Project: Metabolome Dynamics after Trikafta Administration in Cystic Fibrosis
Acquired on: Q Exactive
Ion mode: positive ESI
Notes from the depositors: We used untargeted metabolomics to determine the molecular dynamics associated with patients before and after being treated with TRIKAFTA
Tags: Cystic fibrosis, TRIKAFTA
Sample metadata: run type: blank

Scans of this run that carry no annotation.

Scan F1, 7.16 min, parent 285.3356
    53.022 52
    60.081 205
    63.968 53
    71.086 54
    78.105 53
    109.006 58
    115.964 91
    116.972 81
    198.160 63
    211.882 80
    233.900 167
    234.898 69
    251.911 74
    261.896 129
    262.894 76
    285.335 1000

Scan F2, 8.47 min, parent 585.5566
    57.070 65
    69.093 57
    88.039 526
    340.320 1000
    585.553 280
